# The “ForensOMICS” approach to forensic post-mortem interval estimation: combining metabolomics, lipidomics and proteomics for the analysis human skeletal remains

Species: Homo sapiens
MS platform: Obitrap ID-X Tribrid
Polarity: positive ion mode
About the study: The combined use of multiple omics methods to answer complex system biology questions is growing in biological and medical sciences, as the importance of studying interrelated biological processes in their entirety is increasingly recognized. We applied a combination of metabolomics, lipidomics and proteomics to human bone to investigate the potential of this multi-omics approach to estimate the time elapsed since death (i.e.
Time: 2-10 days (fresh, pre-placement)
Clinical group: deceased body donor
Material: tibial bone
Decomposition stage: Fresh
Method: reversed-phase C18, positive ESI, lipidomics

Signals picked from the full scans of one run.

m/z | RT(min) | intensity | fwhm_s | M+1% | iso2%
642.114 | 11.92 | 6.0e5 | 5 | - | -
776.489 | 11.92 | 5.6e5 | 11 | - | -
773.664 | 11.94 | 7.5e5 | 6 | - | -
851.782 | 11.94 | 1.8e6 | 6 | - | -
862.786 | 11.94 | 1.7e6 | 6 | 77 | -
922.839 | 11.94 | 8.9e5 | 4 | - | -
893.684 | 11.94 | 7.9e5 | 4 | 59 | -
779.051 | 11.94 | 7.9e5 | 4 | - | -
894.813 | 11.94 | 6.9e5 | 6 | 86 | -
863.539 | 11.96 | 9.3e5 | 9 | 71 | -
521.459 | 11.96 | 8.0e5 | 4 | - | -
710.451 | 11.96 | 7.8e5 | 9 | - | -
885.553 | 11.96 | 6.8e5 | 9 | - | -
732.465 | 11.96 | 6.7e5 | 7 | - | -
552.688 | 11.96 | 5.9e5 | 4 | - | -
627.773 | 11.96 | 5.8e5 | 6 | - | -
920.829 | 11.97 | 2.9e6 | 5 | 72 | -
853.718 | 11.97 | 2.6e6 | 7 | - | -
993.751 | 11.97 | 2.5e6 | 5 | - | -
920.692 | 11.97 | 2.4e6 | 12 | - | -
800.563 | 11.97 | 2.4e6 | 3 | - | -
1096.795 | 11.97 | 2.1e6 | 9 | - | -
775.487 | 11.97 | 1.7e6 | 7 | 57 | -
887.611 | 11.97 | 1.7e6 | 3 | - | -
888.801 | 11.97 | 1.6e6 | 7 | - | -
902.630 | 11.97 | 1.5e6 | 8 | - | -
867.685 | 11.97 | 1.3e6 | 2 | 41 | -
924.644 | 11.97 | 1.3e6 | 4 | - | -
757.038 | 11.97 | 1.2e6 | 4 | - | -
847.856 | 11.97 | 1.2e6 | 6 | - | -
967.667 | 11.97 | 1.2e6 | 6 | 83 | -
909.624 | 11.97 | 1.1e6 | 10 | - | -
819.513 | 11.97 | 1.0e6 | 8 | - | -
866.601 | 11.97 | 9.8e5 | 6 | - | -
948.860 | 11.97 | 9.3e5 | 6 | 68 | -
842.028 | 11.97 | 8.8e5 | 6 | - | -
547.474 | 11.97 | 8.7e5 | 5 | - | -
575.505 | 11.97 | 8.2e5 | 10 | 59 | -
549.489 | 11.97 | 8.1e5 | 7 | - | -
754.476 | 11.97 | 7.9e5 | 3 | - | -
881.118 | 11.97 | 7.8e5 | 7 | - | -
847.663 | 11.98 | 1.4e6 | 4 | - | -
880.116 | 12.00 | 3.7e6 | 11 | 67 | -
1140.821 | 12.00 | 2.2e6 | 6 | - | -
1184.848 | 12.00 | 2.0e6 | 11 | - | -
822.576 | 12.00 | 1.9e6 | 5 | - | -
846.853 | 12.00 | 1.9e6 | 5 | - | -
1097.799 | 12.00 | 1.6e6 | 5 | - | -
731.962 | 12.00 | 1.6e6 | 7 | - | -
989.679 | 12.00 | 1.2e6 | 3 | 41 | -
932.139 | 12.00 | 1.0e6 | 5 | - | -
841.525 | 12.00 | 1.0e6 | 11 | - | -
888.615 | 12.00 | 1.0e6 | 9 | - | -
903.131 | 12.00 | 9.7e5 | 7 | - | -
919.700 | 12.00 | 9.0e5 | 5 | - | -
954.153 | 12.00 | 8.2e5 | 5 | - | -
1012.196 | 12.00 | 8.2e5 | 3 | - | -
1142.827 | 12.00 | 6.5e5 | 10 | - | -
845.091 | 12.00 | 6.4e5 | 11 | - | -
621.896 | 12.00 | 6.3e5 | 5 | - | -
749.541 | 12.00 | 6.2e5 | 5 | - | -
893.700 | 12.04 | 9.0e5 | 10 | - | -
855.744 | 12.04 | 7.7e5 | 6 | - | -
990.182 | 12.04 | 7.7e5 | 7 | - | -
945.714 | 12.04 | 7.4e5 | 7 | 65 | -
865.507 | 12.04 | 5.6e5 | 4 | - | -
865.598 | 12.05 | 2.2e6 | 7 | - | -
914.818 | 12.05 | 1.8e6 | 4 | - | -
929.831 | 12.05 | 1.8e6 | 7 | 27 | -
753.474 | 12.05 | 1.6e6 | 7 | - | -
968.168 | 12.05 | 1.6e6 | 5 | - | -
1141.825 | 12.05 | 1.6e6 | 15 | - | -
945.653 | 12.05 | 1.4e6 | 11 | 80 | -
1185.852 | 12.05 | 1.4e6 | 6 | - | -
910.125 | 12.05 | 1.2e6 | 5 | - | -
665.923 | 12.05 | 1.1e6 | 11 | - | -
519.713 | 12.05 | 6.5e5 | 23 | - | -
658.478 | 12.05 | 5.9e5 | 16 | - | -
941.840 | 12.05 | 5.6e5 | 8 | - | -
793.567 | 12.06 | 6.3e5 | 5 | - | -
905.751 | 12.08 | 2.1e6 | 9 | 26 | -
753.975 | 12.08 | 1.2e6 | 6 | - | -
950.726 | 12.08 | 8.3e5 | 5 | - | -
766.657 | 12.08 | 8.3e5 | 4 | - | -
688.439 | 12.08 | 6.0e5 | 5 | - | -
919.715 | 12.10 | 7.7e5 | 10 | - | -
864.040 | 12.10 | 6.3e5 | 7 | - | -
506.394 | 12.10 | 5.6e5 | 21 | - | -
922.787 | 12.10 | 4.0e6 | 4 | 71 | -
949.803 | 12.10 | 1.2e6 | 6 | - | -
948.803 | 12.10 | 1.1e6 | 7 | - | -
940.833 | 12.10 | 9.4e5 | 7 | - | -
932.830 | 12.10 | 6.8e5 | 7 | - | -
607.765 | 12.12 | 1.1e6 | 4 | - | -
523.003 | 12.12 | 9.8e5 | 5 | - | -
504.704 | 12.12 | 7.3e5 | 8 | - | -
813.696 | 12.18 | 1.6e6 | 4 | 52 | -
782.725 | 12.18 | 1.6e6 | 4 | 47 | -
890.809 | 12.23 | 2.7e6 | 6 | - | -
533.720 | 12.24 | 1.9e6 | 19 | 107 | -
593.090 | 12.24 | 1.0e6 | 18 | - | -
509.700 | 12.24 | 7.0e5 | 14 | - | -
569.071 | 12.24 | 6.1e5 | 10 | - | -
478.977 | 12.24 | 5.7e5 | 12 | - | -
794.725 | 12.25 | 2.1e6 | 6 | - | -
851.715 | 12.25 | 1.5e6 | 2 | - | -
950.818 | 12.26 | 3.4e6 | 7 | 96 | -
563.405 | 12.26 | 2.1e6 | 18 | - | -
607.097 | 12.26 | 1.8e6 | 20 | - | -
622.106 | 12.26 | 1.6e6 | 13 | - | -
483.880 | 12.26 | 1.2e6 | 15 | - | -
978.849 | 12.26 | 9.3e5 | 7 | 86 | -
493.652 | 12.26 | 8.9e5 | 7 | 63 | -
881.699 | 12.26 | 8.6e5 | 5 | 54 | -
552.688 | 12.26 | 8.3e5 | 5 | - | -
612.429 | 12.26 | 7.9e5 | 12 | - | -
666.133 | 12.26 | 7.3e5 | 21 | - | -
624.959 | 12.26 | 7.0e5 | 9 | - | -
577.368 | 12.26 | 7.0e5 | 12 | - | -
955.773 | 12.26 | 6.6e5 | 6 | - | -
419.318 | 12.26 | 6.1e5 | 29 | - | -
469.864 | 12.26 | 6.0e5 | 4 | - | -
578.080 | 12.27 | 1.9e6 | 18 | - | -
548.730 | 12.27 | 1.8e6 | 19 | 79 | -
539.051 | 12.27 | 1.4e6 | 18 | - | -
519.379 | 12.27 | 1.1e6 | 16 | - | -
597.753 | 12.27 | 1.0e6 | 22 | - | -
680.809 | 12.27 | 6.6e5 | 9 | - | -
647.462 | 12.27 | 5.9e5 | 4 | - | -
891.743 | 12.28 | 3.0e6 | 3 | 57 | 18
539.720 | 12.28 | 6.5e5 | 8 | - | -
504.704 | 12.28 | 6.4e5 | 6 | - | -
912.803 | 12.28 | 1.1e6 | 8 | 77 | -
818.726 | 12.29 | 2.8e6 | 4 | - | -
548.395 | 12.29 | 2.4e6 | 20 | - | -
592.421 | 12.29 | 2.3e6 | 14 | 79 | -
851.715 | 12.29 | 2.2e6 | 4 | - | -
1141.825 | 12.29 | 1.8e6 | 3 | - | -
794.687 | 12.29 | 1.1e6 | 3 | - | -
834.617 | 12.29 | 1.0e6 | 5 | - | -
581.704 | 12.29 | 8.2e5 | 12 | - | -
627.103 | 12.29 | 7.5e5 | 17 | - | -
1054.776 | 12.29 | 7.2e5 | 6 | - | -
862.676 | 12.29 | 6.6e5 | 10 | - | -
1011.693 | 12.29 | 5.8e5 | 10 | - | -
578.749 | 12.29 | 5.5e5 | 7 | - | -
563.070 | 12.30 | 2.8e6 | 18 | - | -
491.376 | 12.30 | 2.0e6 | 19 | - | -
483.378 | 12.30 | 1.8e6 | 20 | - | -
636.448 | 12.30 | 1.3e6 | 8 | - | -
536.405 | 12.30 | 7.8e5 | 9 | - | -
508.662 | 12.30 | 6.2e5 | 10 | - | -
572.935 | 12.30 | 5.7e5 | 9 | - | -
505.392 | 12.31 | 3.1e6 | 21 | 70 | -
513.389 | 12.31 | 2.6e6 | 21 | - | -
930.765 | 12.31 | 2.3e6 | 7 | 25 | -
929.758 | 12.31 | 2.1e6 | 7 | - | -
607.431 | 12.31 | 1.9e6 | 21 | - | -
651.457 | 12.31 | 1.3e6 | 10 | - | -
469.363 | 12.31 | 1.1e6 | 9 | - | -
708.514 | 12.31 | 9.4e5 | 16 | - | -
622.442 | 12.31 | 9.3e5 | 32 | - | -
552.354 | 12.31 | 8.3e5 | 14 | - | -
602.946 | 12.31 | 7.0e5 | 10 | - | -
710.451 | 12.31 | 6.1e5 | 14 | - | -
954.842 | 12.32 | 1.0e6 | 8 | - | -
903.744 | 12.33 | 3.2e6 | 5 | 60 | 23
878.732 | 12.33 | 5.8e5 | 5 | - | -
594.949 | 12.34 | 1.0e6 | 13 | - | -
582.039 | 12.34 | 8.2e5 | 10 | - | -
656.455 | 12.34 | 7.9e5 | 5 | - | -
539.386 | 12.36 | 1.4e6 | 8 | - | -
528.408 | 12.36 | 1.3e6 | 18 | - | -
637.116 | 12.36 | 1.1e6 | 3 | - | -
598.087 | 12.36 | 8.2e5 | 15 | - | -
510.035 | 12.36 | 7.8e5 | 3 | - | -
666.469 | 12.36 | 5.7e5 | 19 | - | -
864.040 | 12.36 | 5.6e5 | 4 | - | -
613.097 | 12.38 | 6.4e5 | 4 | - | -
705.516 | 12.38 | 5.8e5 | 10 | - | -
903.130 | 12.39 | 8.6e5 | 4 | - | -
716.517 | 12.39 | 8.2e5 | 8 | - | -
749.541 | 12.39 | 7.9e5 | 1 | - | -
599.883 | 12.39 | 7.5e5 | 4 | - | -
570.422 | 12.39 | 6.7e5 | 7 | - | -
598.422 | 12.39 | 6.2e5 | 18 | - | -
702.503 | 12.39 | 5.5e5 | 4 | - | -
848.675 | 12.40 | 2.5e6 | 5 | - | -
879.810 | 12.40 | 1.5e6 | 8 | - | -
690.999 | 12.40 | 9.8e5 | 17 | - | -
688.437 | 12.40 | 7.8e5 | 5 | - | -
954.152 | 12.40 | 6.7e5 | 7 | - | -
808.668 | 12.41 | 4.1e6 | 5 | - | -
1096.796 | 12.41 | 4.1e6 | 5 | 63 | 24
1052.769 | 12.41 | 4.1e6 | 4 | 49 | 25
836.591 | 12.41 | 4.0e6 | 7 | - | -
1184.847 | 12.41 | 4.0e6 | 3 | 52 | 19
1008.742 | 12.41 | 3.8e6 | 7 | 65 | -
920.690 | 12.41 | 3.7e6 | 7 | - | -
1140.822 | 12.41 | 3.7e6 | 6 | 60 | -
766.656 | 12.41 | 3.6e6 | 3 | 57 | -
792.672 | 12.41 | 3.2e6 | 5 | - | -
876.663 | 12.41 | 3.1e6 | 7 | - | -
923.640 | 12.41 | 3.0e6 | 7 | 74 | -
866.101 | 12.41 | 3.0e6 | 9 | 62 | -
905.698 | 12.41 | 3.0e6 | 4 | 26 | -
945.654 | 12.41 | 2.9e6 | 2 | - | -
818.725 | 12.41 | 2.8e6 | 5 | 63 | -
844.087 | 12.41 | 2.7e6 | 13 | - | -
817.646 | 12.41 | 2.3e6 | 7 | 28 | -
968.168 | 12.41 | 2.2e6 | 6 | - | -
792.710 | 12.41 | 2.1e6 | 5 | - | -
909.625 | 12.41 | 2.0e6 | 8 | 106 | -
887.611 | 12.41 | 2.0e6 | 11 | 106 | -
844.742 | 12.41 | 2.0e6 | 4 | 79 | -
861.672 | 12.41 | 1.9e6 | 9 | 38 | -
659.515 | 12.41 | 1.5e6 | 9 | - | -
651.123 | 12.41 | 1.4e6 | 3 | - | -
496.423 | 12.41 | 1.4e6 | 4 | - | -
776.575 | 12.41 | 1.3e6 | 3 | - | -
628.465 | 12.41 | 1.3e6 | 2 | - | -
709.949 | 12.41 | 1.3e6 | 21 | - | -
833.640 | 12.41 | 1.2e6 | 8 | - | -
870.755 | 12.41 | 1.2e6 | 5 | - | -
794.687 | 12.41 | 1.1e6 | 4 | - | -
664.462 | 12.41 | 1.1e6 | 6 | - | -
601.472 | 12.41 | 1.0e6 | 6 | - | -
1012.195 | 12.41 | 1.0e6 | 4 | - | -
968.671 | 12.41 | 9.6e5 | 4 | - | -
685.568 | 12.41 | 9.6e5 | 5 | - | -
557.446 | 12.41 | 9.5e5 | 5 | - | -
842.029 | 12.41 | 9.5e5 | 10 | - | -
614.450 | 12.41 | 8.4e5 | 6 | - | -
672.527 | 12.41 | 7.9e5 | 19 | - | -
745.588 | 12.41 | 7.8e5 | 6 | - | -
672.490 | 12.41 | 7.7e5 | 4 | - | -
689.524 | 12.41 | 7.6e5 | 5 | - | -
524.454 | 12.41 | 7.0e5 | 6 | - | -
716.554 | 12.41 | 6.7e5 | 4 | - | -
975.665 | 12.41 | 6.7e5 | 3 | - | -
452.360 | 12.41 | 6.3e5 | 10 | - | -
575.505 | 12.42 | 1.8e6 | 6 | - | -
549.490 | 12.42 | 1.8e6 | 5 | 47 | -
921.708 | 12.42 | 1.4e6 | 3 | 56 | -
577.520 | 12.42 | 1.3e6 | 9 | - | -
895.714 | 12.42 | 6.9e5 | 8 | - | -
863.538 | 12.43 | 1.1e6 | 13 | - | -
797.501 | 12.45 | 1.5e6 | 11 | - | -
563.738 | 12.45 | 1.2e6 | 4 | - | -
881.120 | 12.45 | 1.1e6 | 9 | - | -
599.382 | 12.45 | 9.1e5 | 20 | - | -
776.488 | 12.45 | 9.0e5 | 4 | - | -
757.037 | 12.46 | 1.5e6 | 9 | - | -
603.536 | 12.46 | 1.0e6 | 8 | - | -
875.690 | 12.47 | 2.4e6 | 6 | - | -
900.698 | 12.47 | 2.2e6 | 6 | - | -
947.730 | 12.47 | 1.3e6 | 9 | - | -
882.756 | 12.47 | 1.0e6 | 6 | - | -
841.524 | 12.47 | 8.3e5 | 9 | - | -
875.872 | 12.47 | 1.3e6 | 9 | - | -
921.692 | 12.47 | 1.2e6 | 5 | - | -
925.145 | 12.47 | 9.7e5 | 5 | - | -
875.920 | 12.47 | 8.5e5 | 6 | - | -
973.748 | 12.47 | 8.5e5 | 6 | - | -
823.078 | 12.47 | 8.4e5 | 5 | - | -
753.976 | 12.49 | 1.3e6 | 10 | - | -
601.521 | 12.50 | 1.6e6 | 6 | - | -
989.678 | 12.50 | 1.2e6 | 9 | - | -
896.721 | 12.50 | 8.3e5 | 4 | - | -
894.219 | 12.50 | 7.9e5 | 5 | - | -
688.437 | 12.50 | 6.7e5 | 5 | - | -
665.422 | 12.51 | 2.2e6 | 4 | 56 | -
820.016 | 12.51 | 9.8e5 | 15 | - | -
557.447 | 12.51 | 8.3e5 | 7 | - | -
745.588 | 12.51 | 6.8e5 | 3 | - | -
732.466 | 12.51 | 5.6e5 | 3 | - | -
930.777 | 12.51 | 3.2e6 | 3 | - | -
878.745 | 12.51 | 3.2e6 | 3 | - | -
909.795 | 12.51 | 2.6e6 | 3 | - | -
946.156 | 12.51 | 2.1e6 | 11 | 57 | -
753.474 | 12.51 | 2.0e6 | 3 | - | -
844.589 | 12.51 | 1.8e6 | 7 | - | -
837.093 | 12.51 | 1.7e6 | 6 | - | -
775.486 | 12.51 | 1.7e6 | 9 | 86 | -
931.639 | 12.51 | 1.6e6 | 5 | - | -
951.813 | 12.51 | 1.5e6 | 5 | - | -
665.798 | 12.51 | 1.2e6 | 4 | - | -
442.339 | 12.51 | 1.0e6 | 15 | - | -
943.854 | 12.51 | 1.0e6 | 6 | - | -
554.395 | 12.51 | 8.0e5 | 12 | - | -
885.552 | 12.51 | 7.1e5 | 3 | - | -
508.459 | 12.51 | 6.4e5 | 5 | - | -
1038.784 | 12.51 | 6.1e5 | 4 | - | -
942.849 | 12.53 | 1.0e6 | 8 | - | -
895.717 | 12.54 | 1.1e6 | 6 | - | -
508.327 | 12.54 | 8.5e5 | 20 | - | -
627.104 | 12.56 | 7.7e5 | 18 | 122 | -
956.860 | 12.56 | 7.2e5 | 14 | - | -
483.378 | 12.57 | 1.6e6 | 10 | - | -
810.757 | 12.57 | 1.5e6 | 10 | 45 | -
552.354 | 12.57 | 1.1e6 | 4 | - | -
509.701 | 12.57 | 1.0e6 | 19 | - | -
624.959 | 12.57 | 9.3e5 | 12 | - | -
596.380 | 12.57 | 7.9e5 | 4 | - | -
656.790 | 12.57 | 6.2e5 | 5 | - | -
921.734 | 12.57 | 6.0e5 | 5 | - | -
950.805 | 12.58 | 3.7e6 | 3 | - | -
909.796 | 12.58 | 3.6e6 | 3 | - | -
534.054 | 12.58 | 1.8e6 | 19 | - | -
666.469 | 12.58 | 9.6e5 | 3 | - | -
539.720 | 12.58 | 9.4e5 | 5 | - | -
583.747 | 12.58 | 9.1e5 | 5 | - | -
538.012 | 12.58 | 8.2e5 | 8 | - | -
541.452 | 12.58 | 6.6e5 | 3 | - | -
611.055 | 12.58 | 5.7e5 | 8 | - | -
493.987 | 12.58 | 5.7e5 | 4 | - | -
683.503 | 12.58 | 5.6e5 | 7 | - | -
519.713 | 12.59 | 7.9e5 | 8 | - | -
891.785 | 12.61 | 3.9e6 | 5 | - | -
782.652 | 12.61 | 3.2e6 | 4 | - | -
889.769 | 12.61 | 2.7e6 | 5 | - | -
794.725 | 12.61 | 2.4e6 | 3 | - | -
920.755 | 12.61 | 2.3e6 | 5 | 75 | -
533.720 | 12.61 | 2.0e6 | 18 | - | -
938.762 | 12.61 | 2.0e6 | 4 | 85 | -
893.801 | 12.61 | 1.9e6 | 5 | - | -
597.753 | 12.61 | 1.4e6 | 4 | 92 | -
809.671 | 12.61 | 1.4e6 | 5 | - | -
834.757 | 12.61 | 1.1e6 | 5 | - | -
641.780 | 12.61 | 9.9e5 | 6 | - | -
918.812 | 12.62 | 4.1e6 | 4 | 66 | -
922.771 | 12.62 | 3.7e6 | 5 | 66 | -
948.786 | 12.62 | 3.3e6 | 3 | 75 | -
818.725 | 12.62 | 3.0e6 | 4 | - | -
914.781 | 12.62 | 2.9e6 | 6 | - | -
946.772 | 12.62 | 2.4e6 | 5 | - | -
491.376 | 12.62 | 2.3e6 | 6 | 57 | -
792.673 | 12.62 | 2.3e6 | 4 | 63 | -
621.772 | 12.62 | 2.2e6 | 17 | 20 | -
583.078 | 12.62 | 1.9e6 | 12 | - | -
844.741 | 12.62 | 1.7e6 | 6 | - | -
877.732 | 12.62 | 1.7e6 | 5 | - | -
524.376 | 12.62 | 1.6e6 | 17 | - | -
860.773 | 12.62 | 1.0e6 | 3 | 69 | -
537.678 | 12.62 | 1.0e6 | 9 | - | -
504.704 | 12.62 | 9.9e5 | 3 | - | -
493.652 | 12.62 | 9.3e5 | 14 | - | -
550.922 | 12.62 | 8.0e5 | 3 | - | -
464.301 | 12.62 | 7.1e5 | 9 | - | -
754.476 | 12.62 | 6.2e5 | 11 | - | -
954.849 | 12.64 | 2.3e6 | 10 | 56 | -
957.790 | 12.64 | 5.5e5 | 11 | - | -
578.080 | 12.67 | 2.6e6 | 11 | - | -
656.533 | 12.67 | 1.6e6 | 4 | - | -
645.499 | 12.67 | 1.6e6 | 4 | - | -
883.711 | 12.67 | 1.3e6 | 8 | - | -
612.429 | 12.67 | 1.1e6 | 13 | - | -
504.369 | 12.67 | 8.7e5 | 12 | - | -
564.074 | 12.67 | 8.0e5 | 2 | - | -
661.490 | 12.67 | 7.5e5 | 5 | - | -
842.027 | 12.67 | 7.4e5 | 3 | - | -
510.369 | 12.67 | 5.7e5 | 8 | - | -
479.312 | 12.67 | 5.7e5 | 4 | - | -
554.061 | 12.68 | 1.3e6 | 17 | - | -
952.834 | 12.69 | 2.7e6 | 7 | 74 | -
841.727 | 12.69 | 2.2e6 | 6 | 55 | 19
942.851 | 12.69 | 1.2e6 | 6 | 55 | -
980.865 | 12.69 | 6.7e5 | 8 | 58 | -
919.774 | 12.69 | 6.3e5 | 3 | - | -
602.946 | 12.69 | 5.8e5 | 19 | - | -
937.750 | 12.70 | 4.0e6 | 3 | - | -
865.599 | 12.70 | 3.8e6 | 2 | 119 | -
923.641 | 12.70 | 3.8e6 | 3 | 110 | -
646.471 | 12.70 | 3.8e6 | 13 | - | -
744.586 | 12.70 | 3.6e6 | 4 | - | -
790.591 | 12.70 | 3.3e6 | 3 | - | -
688.523 | 12.70 | 3.3e6 | 4 | - | -
792.710 | 12.70 | 3.1e6 | 6 | - | -
640.538 | 12.70 | 3.0e6 | 2 | - | -
960.824 | 12.70 | 2.9e6 | 6 | - | -
663.456 | 12.70 | 2.9e6 | 4 | - | -
684.564 | 12.70 | 2.8e6 | 4 | 61 | -
887.612 | 12.70 | 2.8e6 | 4 | 142 | -
592.421 | 12.70 | 2.7e6 | 15 | - | -
628.501 | 12.70 | 2.7e6 | 2 | - | -
945.654 | 12.70 | 2.7e6 | 4 | - | -
793.067 | 12.70 | 2.6e6 | 4 | 48 | -
732.550 | 12.70 | 2.5e6 | 2 | - | -
834.618 | 12.70 | 2.5e6 | 2 | - | -
870.756 | 12.70 | 2.4e6 | 6 | - | -
793.677 | 12.70 | 2.4e6 | 6 | 51 | -
776.575 | 12.70 | 2.4e6 | 2 | - | -
700.559 | 12.70 | 2.4e6 | 3 | 63 | -
540.449 | 12.70 | 2.3e6 | 4 | - | -
607.431 | 12.70 | 2.3e6 | 7 | - | -
967.667 | 12.70 | 2.3e6 | 2 | 57 | -
496.423 | 12.70 | 2.3e6 | 4 | - | -
816.710 | 12.70 | 2.1e6 | 4 | - | -
935.733 | 12.70 | 2.0e6 | 3 | 90 | -
550.421 | 12.70 | 1.9e6 | 15 | - | -
